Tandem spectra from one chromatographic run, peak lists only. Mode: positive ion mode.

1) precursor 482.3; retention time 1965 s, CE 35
{"mz_values": [145.1, 147.2, 159.1, 192.9, 211.2, 212.9, 217.0, 231.0, 249.0, 265.1, 282.3, 297.1, 315.1, 317.3, 335.0, 339.3, 350.1, 351.1, 357.2, 372.9, 374.6, 383.7, 384.5, 419.2, 437.4, 446.8, 464.2, 465.0],
 "intensity_values": [3, 1, 2, 6, 1, 2, 2, 16, 24, 23, 2, 1, 4, 1, 2, 1, 9, 100, 1, 1, 2, 1, 1, 1, 1, 1, 6, 4]}

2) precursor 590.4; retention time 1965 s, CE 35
{"mz_values": [203.3, 215.2, 217.4, 223.2, 231.7, 271.5, 277.4, 289.2, 307.3, 327.2, 340.1, 341.4, 381.2, 387.9, 431.8, 492.5, 505.1, 506.3, 509.0, 527.0, 537.4, 544.3, 546.5, 555.1, 559.9, 571.3, 572.3, 573.5],
 "intensity_values": [17, 14, 15, 22, 20, 18, 15, 70, 100, 20, 13, 20, 19, 45, 15, 29, 29, 13, 64, 31, 27, 59, 41, 53, 16, 28, 69, 27]}

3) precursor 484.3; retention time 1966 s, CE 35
{"mz_values": [145.1, 193.0, 213.0, 217.1, 218.2, 231.0, 232.1, 249.0, 250.0, 265.0, 266.1, 266.9, 281.4, 282.2, 284.2, 304.9, 315.1, 350.3, 351.1, 352.1, 353.1, 376.5, 385.3, 392.3, 399.4, 465.3, 466.1, 467.1],
 "intensity_values": [3, 2, 2, 2, 2, 25, 2, 100, 3, 9, 4, 3, 2, 22, 10, 7, 2, 3, 42, 16, 2, 2, 1, 2, 2, 6, 6, 2]}

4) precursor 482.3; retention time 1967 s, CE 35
{"mz_values": [145.1, 147.1, 149.1, 159.1, 192.9, 213.0, 230.4, 231.1, 247.0, 248.9, 265.0, 279.2, 282.2, 297.0, 315.1, 349.5, 351.0, 373.0, 374.9, 383.3, 384.3, 390.9, 463.5, 464.6],
 "intensity_values": [3, 1, 1, 2, 8, 2, 1, 14, 2, 25, 20, 1, 1, 1, 3, 1, 100, 1, 1, 1, 2, 1, 2, 7]}

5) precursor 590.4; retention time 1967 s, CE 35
{"mz_values": [221.0, 243.1, 271.6, 277.5, 289.2, 307.0, 388.1, 418.0, 462.2, 468.1, 486.7, 498.5, 499.9, 509.0, 516.7, 527.2, 530.5, 534.4, 537.1, 544.6, 545.4, 555.2, 566.0, 566.8, 571.6, 572.3, 573.2, 579.9],
 "intensity_values": [20, 17, 35, 16, 37, 29, 39, 33, 25, 34, 15, 17, 15, 39, 28, 75, 14, 17, 27, 46, 22, 25, 19, 19, 17, 100, 25, 35]}

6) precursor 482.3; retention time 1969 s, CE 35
{"mz_values": [145.1, 159.2, 192.9, 213.1, 216.9, 231.0, 232.2, 247.1, 249.0, 265.0, 266.3, 284.0, 297.2, 315.1, 335.1, 349.8, 351.0, 352.1, 383.3, 384.4, 435.4, 436.5, 437.1, 439.2, 462.5, 463.4, 464.1, 464.9],
 "intensity_values": [2, 2, 6, 4, 5, 20, 1, 2, 29, 19, 2, 2, 2, 4, 2, 5, 100, 8, 29, 8, 2, 2, 2, 2, 2, 5, 5, 18]}

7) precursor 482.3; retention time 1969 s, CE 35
{"mz_values": [145.1, 200.8, 213.1, 231.0, 232.1, 248.3, 249.0, 265.0, 266.0, 266.8, 282.1, 284.1, 298.1, 304.8, 323.3, 351.0, 352.1, 352.9, 359.2, 384.4, 392.5, 411.7, 421.3, 438.1, 439.2, 465.4, 466.2, 466.8],
 "intensity_values": [3, 2, 2, 24, 2, 16, 100, 4, 4, 5, 35, 15, 2, 8, 2, 6, 14, 12, 2, 2, 7, 2, 3, 2, 2, 3, 8, 3]}

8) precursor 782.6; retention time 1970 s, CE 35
{"mz_values": [324.8, 412.9, 415.0, 436.3, 453.1, 469.9, 483.0, 502.4, 520.5, 522.7, 560.2, 569.4, 580.5, 652.9, 696.5, 697.7, 719.4, 720.2, 722.4, 723.4, 725.3, 736.1, 739.0, 742.8, 747.6, 763.9, 764.6, 765.4],
 "intensity_values": [38, 21, 15, 18, 29, 17, 35, 74, 33, 62, 20, 17, 15, 23, 21, 16, 59, 23, 52, 100, 24, 39, 18, 38, 15, 42, 36, 23]}

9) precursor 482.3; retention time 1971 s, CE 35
{"mz_values": [145.1, 192.8, 213.0, 216.9, 231.1, 248.9, 251.0, 265.0, 282.2, 304.8, 315.2, 350.5, 351.1, 352.1, 373.0, 383.3, 384.4, 397.5, 418.2, 419.1, 435.0, 436.0, 437.1, 446.8, 463.2, 464.1, 464.8, 465.5],
 "intensity_values": [4, 9, 3, 6, 28, 46, 2, 28, 3, 4, 4, 19, 100, 8, 2, 64, 17, 2, 3, 2, 3, 3, 5, 3, 10, 9, 8, 2]}

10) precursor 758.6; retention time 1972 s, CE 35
{"mz_values": [281.0, 299.5, 382.4, 433.3, 439.4, 468.4, 475.3, 496.5, 498.6, 502.6, 547.4, 564.4, 588.7, 596.4, 599.8, 600.5, 601.5, 616.5, 660.4, 691.9, 704.7, 712.1, 713.4, 714.5, 715.5, 723.4, 740.4, 741.3],
 "intensity_values": [14, 13, 13, 13, 23, 13, 14, 14, 12, 20, 12, 24, 12, 29, 52, 86, 30, 12, 13, 17, 37, 14, 24, 100, 26, 13, 96, 13]}

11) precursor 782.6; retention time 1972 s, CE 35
{"mz_values": [339.1, 357.0, 425.7, 431.6, 453.4, 470.2, 471.3, 483.5, 502.4, 520.5, 549.0, 551.3, 582.8, 584.8, 599.6, 604.7, 669.5, 682.9, 684.6, 694.5, 698.0, 719.3, 722.3, 723.5, 738.3, 764.5, 773.4, 774.6],
 "intensity_values": [14, 11, 14, 34, 17, 17, 10, 10, 35, 27, 18, 16, 11, 34, 13, 14, 11, 11, 39, 20, 13, 13, 64, 100, 49, 19, 28, 22]}

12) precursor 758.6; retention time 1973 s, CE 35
{"mz_values": [475.4, 478.8, 497.4, 502.4, 547.2, 553.1, 597.3, 599.5, 600.6, 608.3, 639.7, 641.4, 645.4, 671.7, 673.3, 695.0, 710.6, 711.6, 712.5, 713.3, 714.6, 715.5, 721.3, 722.6, 738.6, 739.4, 740.3, 741.5],
 "intensity_values": [10, 14, 11, 15, 10, 24, 10, 100, 78, 11, 11, 12, 11, 10, 11, 17, 18, 24, 25, 58, 44, 42, 18, 14, 12, 47, 27, 33]}

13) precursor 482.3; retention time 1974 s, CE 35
{"mz_values": [159.2, 192.9, 201.2, 211.1, 213.3, 215.2, 231.1, 248.9, 264.9, 294.3, 304.8, 315.1, 339.5, 350.5, 351.1, 384.4, 391.2, 394.0, 395.3, 409.7, 419.4, 424.5, 437.0, 446.4, 447.4, 459.6, 464.2, 473.4],
 "intensity_values": [2, 9, 2, 2, 2, 2, 20, 100, 23, 2, 11, 3, 4, 13, 61, 23, 6, 2, 3, 3, 6, 3, 3, 5, 4, 2, 18, 2]}

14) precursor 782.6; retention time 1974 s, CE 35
{"mz_values": [443.2, 471.5, 488.1, 502.5, 520.3, 526.3, 534.7, 553.4, 599.7, 601.9, 620.3, 625.6, 658.2, 684.2, 687.1, 692.7, 693.9, 719.1, 720.7, 722.3, 723.4, 726.7, 736.3, 737.0, 738.3, 750.5, 751.5, 764.3],
 "intensity_values": [26, 23, 9, 100, 27, 9, 12, 25, 14, 12, 10, 11, 9, 13, 10, 11, 32, 19, 10, 28, 69, 10, 45, 10, 89, 26, 14, 97]}

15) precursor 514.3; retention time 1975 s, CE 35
{"mz_values": [201.0, 219.0, 230.8, 248.9, 303.0, 320.8, 324.9, 339.0, 342.5, 351.1, 368.8, 394.3, 395.0, 404.6, 429.0, 432.9, 435.8, 440.7, 451.2, 457.9, 462.6, 468.4, 469.5, 470.2, 478.2, 495.2, 496.7, 501.9],
 "intensity_values": [2, 2, 3, 4, 11, 12, 2, 100, 3, 2, 3, 9, 8, 3, 3, 4, 2, 4, 4, 2, 2, 6, 5, 4, 2, 3, 47, 2]}

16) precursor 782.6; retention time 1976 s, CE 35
{"mz_values": [293.4, 392.5, 429.5, 441.4, 453.3, 465.2, 471.4, 502.7, 503.6, 520.4, 539.3, 560.4, 576.5, 584.5, 590.5, 620.6, 643.1, 659.4, 674.9, 697.0, 701.4, 722.5, 723.4, 738.5, 741.2, 746.8, 750.4, 764.3],
 "intensity_values": [13, 12, 21, 17, 25, 15, 14, 37, 16, 16, 23, 13, 14, 26, 17, 17, 15, 19, 22, 33, 14, 63, 79, 100, 11, 24, 24, 58]}

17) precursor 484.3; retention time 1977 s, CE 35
{"mz_values": [213.2, 219.0, 230.4, 231.1, 249.0, 251.1, 266.8, 282.2, 284.1, 297.4, 304.9, 323.1, 341.0, 359.0, 376.4, 393.0, 396.1, 399.2, 417.8, 421.2, 424.4, 439.2, 440.3, 448.9, 452.3, 465.3, 466.3, 467.2],
 "intensity_values": [4, 7, 6, 20, 100, 4, 5, 29, 14, 6, 9, 6, 19, 19, 6, 3, 3, 3, 3, 5, 5, 4, 5, 4, 8, 4, 15, 4]}

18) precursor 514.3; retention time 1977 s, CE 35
{"mz_values": [176.8, 181.1, 303.2, 314.5, 320.9, 338.4, 339.1, 350.7, 391.5, 394.6, 428.6, 433.0, 440.9, 450.5, 451.2, 468.4, 469.1, 470.3, 472.3, 473.5, 478.3, 481.8, 482.5, 491.4, 495.3, 496.1, 496.8, 498.6],
 "intensity_values": [5, 5, 15, 6, 32, 33, 100, 5, 5, 16, 7, 15, 26, 9, 11, 10, 19, 35, 5, 7, 8, 9, 10, 5, 11, 17, 62, 6]}

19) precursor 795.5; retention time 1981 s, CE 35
{"mz_values": [307.1, 347.4, 365.3, 423.4, 427.2, 467.4, 471.1, 489.1, 514.1, 523.8, 547.5, 579.2, 583.5, 593.6, 616.0, 633.4, 653.6, 657.0, 666.3, 684.9, 695.7, 730.5, 735.6, 751.3, 759.1, 776.8, 777.8, 778.9],
 "intensity_values": [18, 12, 18, 21, 13, 18, 19, 12, 12, 12, 11, 10, 16, 14, 11, 16, 10, 11, 18, 12, 14, 21, 17, 40, 55, 100, 21, 21]}

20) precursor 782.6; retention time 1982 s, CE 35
{"mz_values": [261.4, 270.4, 313.3, 425.1, 438.9, 485.0, 497.8, 502.4, 507.4, 520.4, 525.7, 543.5, 552.2, 555.0, 584.4, 587.1, 599.5, 619.4, 643.6, 651.3, 684.2, 697.7, 719.4, 722.4, 723.3, 725.0, 738.6, 764.7],
 "intensity_values": [33, 17, 16, 12, 15, 16, 13, 42, 18, 27, 22, 12, 16, 10, 17, 13, 17, 12, 11, 13, 14, 18, 19, 19, 100, 16, 27, 14]}

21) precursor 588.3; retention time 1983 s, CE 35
{"mz_values": [199.1, 201.1, 213.0, 219.1, 231.0, 249.0, 261.2, 265.1, 285.1, 287.3, 303.1, 305.3, 319.1, 320.1, 321.0, 322.9, 337.0, 338.9, 354.9, 392.1, 392.8, 409.0, 426.9, 552.6, 553.3, 569.5, 570.1, 570.8],
 "intensity_values": [2, 8, 4, 2, 64, 42, 3, 3, 3, 2, 100, 2, 38, 3, 21, 3, 42, 2, 43, 2, 5, 3, 2, 8, 2, 5, 3, 44]}

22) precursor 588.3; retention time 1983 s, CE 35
{"mz_values": [212.9, 230.9, 232.2, 248.9, 250.1, 277.3, 279.3, 285.5, 288.7, 303.1, 304.2, 320.1, 321.1, 321.9, 336.9, 338.1, 354.8, 355.9, 387.2, 503.2, 543.5, 544.4, 545.4, 567.3, 569.6, 570.8, 571.7, 580.8],
 "intensity_values": [16, 25, 17, 34, 10, 9, 8, 13, 8, 40, 65, 38, 17, 26, 25, 36, 18, 18, 12, 10, 9, 14, 14, 7, 9, 25, 100, 8]}

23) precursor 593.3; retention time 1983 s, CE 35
{"mz_values": [182.4, 183.0, 198.2, 199.2, 214.2, 227.1, 241.1, 243.1, 271.2, 272.0, 287.1, 289.1, 302.0, 303.2, 317.1, 329.3, 343.2, 345.3, 359.2, 361.2, 373.2, 389.3, 403.4, 431.3, 447.4, 489.1, 549.4, 575.3],
 "intensity_values": [4, 15, 8, 4, 9, 26, 9, 9, 20, 10, 80, 5, 100, 11, 68, 4, 8, 31, 9, 15, 31, 5, 7, 31, 8, 35, 7, 8]}

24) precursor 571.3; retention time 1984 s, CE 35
{"mz_values": [251.2, 257.3, 265.4, 279.2, 301.1, 323.3, 339.4, 363.3, 371.6, 383.4, 408.2, 421.2, 423.3, 431.1, 435.2, 437.2, 461.1, 473.5, 480.8, 485.3, 510.9, 511.6, 525.3, 527.4, 529.3, 533.2, 553.2, 556.4],
 "intensity_values": [8, 5, 6, 4, 4, 6, 4, 5, 7, 4, 5, 16, 6, 10, 6, 6, 5, 8, 10, 8, 6, 6, 10, 23, 5, 5, 100, 4]}

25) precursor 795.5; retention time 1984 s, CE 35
{"mz_values": [265.3, 295.2, 312.1, 323.1, 423.2, 441.1, 463.1, 465.2, 471.2, 489.1, 517.6, 556.5, 583.8, 603.3, 605.4, 633.9, 675.0, 682.5, 694.6, 723.4, 736.5, 737.5, 741.5, 751.6, 759.1, 763.3, 777.0, 777.6],
 "intensity_values": [34, 24, 20, 14, 38, 26, 13, 15, 15, 12, 12, 15, 11, 20, 22, 19, 18, 12, 21, 34, 21, 22, 29, 46, 59, 15, 100, 63]}

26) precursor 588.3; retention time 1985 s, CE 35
{"mz_values": [199.3, 201.1, 213.1, 217.0, 230.5, 231.1, 247.1, 249.0, 265.0, 285.1, 287.3, 303.1, 319.1, 320.3, 321.0, 323.1, 336.4, 337.0, 339.1, 355.0, 392.7, 409.1, 427.1, 464.2, 552.4, 553.2, 569.8, 570.8],
 "intensity_values": [2, 8, 5, 2, 6, 57, 2, 38, 3, 2, 2, 100, 40, 5, 20, 2, 6, 35, 3, 44, 7, 2, 2, 2, 5, 4, 8, 44]}

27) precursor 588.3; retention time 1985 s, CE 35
{"mz_values": [201.1, 213.0, 230.9, 232.0, 249.0, 264.8, 283.1, 303.2, 319.2, 320.7, 321.4, 323.2, 336.9, 338.8, 354.8, 392.7, 409.1, 426.7, 483.2, 543.2, 544.9, 545.6, 552.7, 569.0, 569.9, 570.7, 571.7, 576.9],
 "intensity_values": [2, 3, 37, 2, 21, 2, 2, 55, 21, 13, 2, 2, 26, 3, 20, 3, 4, 2, 2, 1, 1, 2, 8, 5, 3, 100, 2, 2]}

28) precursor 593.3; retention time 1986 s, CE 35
{"mz_values": [182.3, 182.9, 198.1, 199.1, 213.1, 214.2, 227.2, 241.0, 243.1, 244.1, 271.1, 272.1, 287.2, 301.4, 302.0, 303.3, 317.1, 343.3, 345.3, 359.2, 361.3, 373.2, 389.3, 403.4, 431.2, 447.3, 489.2, 549.4],
 "intensity_values": [5, 16, 7, 4, 4, 9, 29, 10, 9, 4, 17, 14, 82, 17, 100, 12, 80, 7, 30, 11, 19, 35, 4, 9, 33, 8, 42, 5]}

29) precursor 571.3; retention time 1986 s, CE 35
{"mz_values": [213.2, 231.0, 244.2, 305.3, 317.4, 329.0, 415.4, 421.2, 423.2, 430.4, 431.5, 432.6, 435.1, 439.4, 451.4, 461.1, 473.5, 481.3, 484.8, 485.5, 497.5, 499.0, 513.1, 527.5, 529.7, 533.7, 553.3, 554.5],
 "intensity_values": [4, 5, 5, 10, 5, 5, 5, 21, 6, 6, 21, 9, 6, 7, 6, 6, 9, 7, 4, 12, 7, 7, 5, 34, 5, 5, 100, 9]}

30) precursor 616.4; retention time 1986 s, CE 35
{"mz_values": [201.2, 205.3, 205.9, 212.9, 221.0, 231.1, 247.1, 248.5, 249.2, 262.3, 264.1, 280.1, 295.0, 303.0, 305.3, 319.1, 321.1, 324.3, 325.0, 337.0, 354.5, 355.1, 368.1, 382.2, 511.5, 512.2, 570.5, 598.3],
 "intensity_values": [7, 4, 4, 4, 7, 43, 5, 10, 12, 19, 6, 20, 5, 50, 4, 51, 4, 23, 100, 24, 3, 14, 10, 6, 5, 31, 5, 5]}

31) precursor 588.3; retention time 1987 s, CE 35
{"mz_values": [199.1, 201.1, 213.1, 230.9, 248.9, 261.3, 282.8, 285.2, 297.1, 303.1, 305.3, 319.1, 320.3, 320.9, 322.8, 336.9, 339.0, 354.9, 392.1, 392.8, 409.0, 464.3, 482.8, 552.2, 552.9, 569.1, 569.8, 570.7],
 "intensity_values": [2, 7, 4, 61, 45, 1, 2, 2, 3, 100, 2, 40, 5, 20, 2, 52, 4, 40, 2, 6, 2, 2, 2, 3, 6, 2, 3, 48]}

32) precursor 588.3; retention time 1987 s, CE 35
{"mz_values": [199.2, 201.1, 213.1, 230.5, 231.1, 248.9, 261.2, 264.9, 285.2, 297.2, 303.1, 319.1, 320.8, 336.4, 337.1, 338.9, 354.3, 355.0, 376.6, 392.3, 482.0, 482.9, 525.4, 544.2, 545.4, 552.7, 569.9, 570.7],
 "intensity_values": [1, 5, 3, 15, 36, 38, 3, 2, 3, 2, 81, 24, 20, 5, 34, 3, 4, 29, 1, 3, 1, 2, 2, 4, 3, 10, 21, 100]}

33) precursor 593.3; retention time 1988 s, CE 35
{"mz_values": [182.4, 183.1, 198.2, 199.2, 213.1, 214.2, 227.1, 241.1, 243.1, 244.1, 271.1, 272.1, 287.1, 302.0, 303.2, 317.1, 329.2, 343.3, 345.3, 359.3, 361.2, 373.3, 403.4, 431.3, 433.4, 447.4, 489.1, 549.3],
 "intensity_values": [5, 15, 8, 3, 4, 8, 21, 8, 8, 3, 18, 12, 83, 100, 13, 65, 4, 5, 29, 7, 17, 28, 9, 31, 3, 6, 31, 4]}

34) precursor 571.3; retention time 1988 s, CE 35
{"mz_values": [231.1, 282.3, 295.3, 323.3, 335.4, 416.5, 423.4, 425.0, 431.1, 447.0, 448.3, 451.3, 452.2, 473.3, 478.1, 481.2, 483.2, 485.3, 489.7, 507.7, 511.5, 525.1, 527.3, 529.5, 532.4, 539.4, 540.6, 553.3],
 "intensity_values": [7, 6, 6, 10, 6, 6, 6, 8, 13, 7, 8, 13, 8, 24, 6, 7, 8, 27, 9, 6, 7, 14, 38, 11, 7, 8, 14, 100]}

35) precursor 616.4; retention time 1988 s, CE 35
{"mz_values": [201.1, 205.1, 206.0, 213.1, 221.1, 230.5, 231.1, 247.1, 248.3, 249.1, 262.1, 264.1, 280.1, 285.2, 303.1, 319.1, 324.3, 325.0, 336.9, 354.5, 355.1, 368.2, 382.2, 454.2, 511.5, 512.2, 570.5, 598.0],
 "intensity_values": [8, 4, 7, 7, 8, 9, 45, 9, 7, 21, 26, 4, 22, 4, 48, 42, 38, 100, 35, 8, 18, 9, 9, 5, 5, 30, 7, 4]}

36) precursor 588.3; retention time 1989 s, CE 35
{"mz_values": [201.1, 213.1, 231.0, 247.1, 249.0, 261.1, 265.1, 267.2, 282.9, 297.1, 303.1, 305.2, 319.1, 320.5, 321.1, 322.8, 336.5, 337.1, 338.9, 354.4, 355.0, 392.6, 408.6, 426.9, 551.3, 552.8, 569.9, 570.7],
 "intensity_values": [8, 6, 71, 2, 49, 3, 3, 1, 4, 2, 100, 2, 37, 6, 16, 4, 9, 44, 3, 8, 37, 5, 2, 4, 2, 7, 10, 47]}

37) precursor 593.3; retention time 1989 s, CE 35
{"mz_values": [182.9, 198.2, 199.1, 213.1, 214.1, 227.2, 241.1, 243.2, 244.1, 271.2, 272.2, 287.1, 289.2, 301.9, 303.3, 317.2, 343.3, 345.2, 359.3, 361.3, 373.2, 375.4, 403.4, 431.2, 447.3, 489.1, 505.1, 549.3],
 "intensity_values": [20, 11, 5, 4, 10, 25, 11, 8, 4, 16, 9, 79, 5, 100, 14, 66, 7, 29, 10, 17, 35, 4, 10, 34, 7, 43, 4, 5]}

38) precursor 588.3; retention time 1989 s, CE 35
{"mz_values": [201.1, 213.0, 231.0, 232.0, 249.1, 250.2, 261.2, 277.3, 303.1, 304.1, 319.2, 320.1, 321.1, 322.0, 337.0, 338.0, 355.0, 356.0, 424.3, 491.1, 515.1, 515.7, 529.4, 544.8, 545.5, 569.6, 570.5, 571.7],
 "intensity_values": [7, 6, 53, 32, 48, 16, 11, 10, 100, 44, 21, 24, 10, 20, 35, 32, 35, 8, 7, 8, 7, 6, 8, 11, 14, 8, 56, 75]}

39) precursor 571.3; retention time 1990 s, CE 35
{"mz_values": [193.2, 273.2, 313.6, 323.3, 329.2, 341.6, 383.1, 397.2, 409.4, 421.3, 431.6, 432.5, 442.8, 473.5, 479.6, 481.2, 485.0, 486.0, 492.2, 511.2, 525.2, 526.2, 527.5, 529.5, 535.6, 540.9, 541.5, 553.2],
 "intensity_values": [6, 4, 5, 12, 6, 5, 4, 7, 10, 9, 8, 7, 4, 8, 5, 9, 18, 7, 4, 7, 34, 11, 22, 6, 7, 6, 5, 100]}

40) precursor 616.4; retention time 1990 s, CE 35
{"mz_values": [201.2, 206.2, 213.2, 221.1, 231.0, 246.9, 248.1, 249.0, 262.1, 264.3, 280.2, 303.1, 310.1, 319.0, 321.2, 324.5, 325.1, 336.9, 354.9, 368.3, 382.0, 495.2, 511.3, 512.2, 557.6, 570.3, 584.3, 598.5],
 "intensity_values": [9, 5, 6, 6, 51, 7, 5, 17, 27, 6, 23, 50, 8, 44, 6, 61, 100, 32, 23, 11, 9, 6, 7, 41, 6, 7, 8, 14]}

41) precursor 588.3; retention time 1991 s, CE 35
{"mz_values": [199.2, 201.1, 213.0, 216.8, 231.0, 248.5, 249.1, 261.1, 265.0, 285.1, 287.2, 296.9, 303.1, 319.1, 320.5, 321.1, 323.1, 336.3, 337.1, 339.0, 354.9, 376.8, 392.7, 483.0, 552.8, 569.1, 570.2, 571.0],
 "intensity_values": [2, 10, 4, 2, 65, 7, 37, 3, 2, 2, 2, 2, 100, 46, 6, 15, 2, 3, 45, 3, 42, 2, 7, 3, 9, 5, 16, 37]}

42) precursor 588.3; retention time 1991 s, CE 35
{"mz_values": [171.3, 230.6, 231.2, 232.1, 237.4, 248.9, 249.8, 253.3, 265.1, 277.4, 295.4, 303.2, 304.2, 319.2, 320.1, 337.3, 338.1, 355.1, 356.3, 449.9, 459.3, 491.5, 509.6, 529.4, 545.4, 553.5, 571.4, 572.1],
 "intensity_values": [8, 8, 10, 6, 6, 10, 7, 8, 8, 16, 6, 46, 25, 13, 21, 9, 26, 22, 10, 6, 13, 8, 10, 9, 14, 7, 100, 11]}

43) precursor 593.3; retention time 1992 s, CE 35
{"mz_values": [182.9, 198.1, 199.1, 213.2, 214.1, 227.2, 241.2, 243.2, 255.2, 271.1, 272.1, 287.2, 289.1, 301.9, 303.2, 317.1, 343.1, 345.3, 359.2, 361.3, 373.2, 389.4, 403.4, 431.3, 447.4, 489.2, 549.3, 575.4],
 "intensity_values": [18, 7, 5, 4, 8, 18, 8, 6, 3, 14, 13, 80, 5, 100, 10, 67, 6, 28, 10, 13, 32, 3, 11, 27, 6, 34, 9, 9]}

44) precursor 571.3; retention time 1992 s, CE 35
{"mz_values": [207.2, 249.2, 269.5, 275.2, 305.5, 367.2, 406.0, 411.4, 431.4, 451.9, 472.4, 473.4, 479.2, 481.5, 483.0, 486.5, 489.3, 490.3, 525.4, 526.6, 527.4, 530.5, 535.0, 539.3, 540.7, 553.2, 554.3, 562.5],
 "intensity_values": [5, 5, 4, 5, 5, 5, 5, 5, 6, 6, 4, 5, 6, 6, 5, 4, 5, 8, 8, 11, 20, 5, 6, 7, 5, 100, 6, 5]}

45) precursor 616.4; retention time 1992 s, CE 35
{"mz_values": [201.2, 205.9, 213.0, 221.1, 231.1, 249.1, 262.1, 280.2, 287.4, 294.8, 303.1, 319.2, 324.2, 325.0, 337.0, 340.2, 350.3, 355.0, 359.3, 368.3, 423.4, 486.3, 495.3, 512.2, 572.2, 584.4, 597.8, 598.4],
 "intensity_values": [12, 7, 6, 8, 48, 19, 16, 23, 8, 7, 36, 32, 17, 100, 22, 7, 7, 19, 6, 9, 6, 6, 7, 29, 12, 10, 10, 7]}

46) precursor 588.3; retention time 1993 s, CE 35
{"mz_values": [199.3, 201.1, 213.0, 231.0, 248.5, 249.1, 265.1, 282.8, 285.3, 287.2, 303.1, 319.1, 320.8, 322.7, 336.9, 339.2, 355.0, 392.5, 409.1, 463.9, 535.0, 543.3, 545.4, 552.3, 553.0, 568.4, 569.6, 570.6],
 "intensity_values": [3, 11, 6, 67, 6, 34, 3, 2, 2, 6, 100, 38, 29, 3, 43, 3, 41, 5, 2, 2, 3, 2, 2, 3, 9, 6, 12, 47]}

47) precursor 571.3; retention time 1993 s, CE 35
{"mz_values": [229.4, 239.2, 249.0, 305.5, 313.3, 367.3, 377.6, 386.7, 409.4, 430.2, 431.3, 436.9, 454.6, 473.1, 480.9, 485.4, 489.8, 491.8, 500.0, 525.0, 526.0, 527.3, 534.8, 539.3, 541.6, 543.2, 553.3, 561.6],
 "intensity_values": [4, 3, 3, 5, 3, 7, 5, 4, 4, 4, 15, 9, 4, 8, 4, 13, 9, 5, 5, 9, 4, 15, 8, 4, 10, 4, 100, 5]}

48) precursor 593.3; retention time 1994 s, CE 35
{"mz_values": [182.8, 198.0, 199.2, 214.1, 227.1, 241.2, 243.1, 271.0, 272.1, 287.1, 289.2, 301.5, 302.1, 303.2, 317.1, 329.4, 343.3, 345.2, 359.2, 361.2, 373.3, 403.4, 431.4, 447.4, 489.1, 507.2, 549.5, 575.6],
 "intensity_values": [21, 9, 6, 11, 23, 7, 9, 20, 11, 100, 12, 30, 87, 16, 80, 6, 6, 37, 16, 16, 39, 10, 33, 10, 38, 11, 35, 44]}

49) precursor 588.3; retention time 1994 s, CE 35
{"mz_values": [202.1, 231.2, 248.7, 249.3, 250.1, 283.6, 303.1, 304.0, 305.1, 319.2, 320.3, 321.9, 327.5, 336.8, 338.1, 354.9, 355.7, 459.6, 491.2, 501.3, 526.4, 527.3, 529.1, 542.8, 545.3, 557.3, 561.3, 571.5],
 "intensity_values": [15, 36, 22, 12, 20, 8, 62, 42, 13, 15, 28, 11, 9, 23, 12, 16, 15, 10, 11, 10, 9, 10, 9, 21, 56, 16, 10, 100]}

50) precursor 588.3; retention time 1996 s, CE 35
{"mz_values": [201.1, 213.2, 231.0, 248.9, 269.2, 282.5, 285.0, 287.3, 297.1, 303.2, 305.4, 319.1, 320.8, 336.4, 337.0, 354.8, 355.6, 390.7, 392.1, 427.0, 507.3, 524.9, 541.8, 544.3, 552.7, 553.4, 569.4, 570.6],
 "intensity_values": [8, 8, 44, 29, 5, 4, 4, 6, 4, 93, 7, 42, 28, 7, 45, 25, 5, 5, 5, 4, 5, 14, 6, 7, 16, 8, 5, 100]}

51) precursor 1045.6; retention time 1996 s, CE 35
{"mz_values": [511.4, 623.2, 672.3, 676.6, 721.1, 845.5, 866.7, 884.4, 960.4, 970.0, 983.8, 990.2, 1000.4, 1001.2, 1002.8, 1028.4, 1032.2],
 "intensity_values": [12, 31, 25, 32, 54, 9, 67, 62, 19, 61, 19, 24, 34, 8, 100, 28, 28]}

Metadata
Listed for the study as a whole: Medicago truncatula, blank sample
MS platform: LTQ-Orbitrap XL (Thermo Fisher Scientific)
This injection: cultivar: Jemalong A17; tissue: shoot; organism: Medicago truncatula; treatment: Unlabeled
Title: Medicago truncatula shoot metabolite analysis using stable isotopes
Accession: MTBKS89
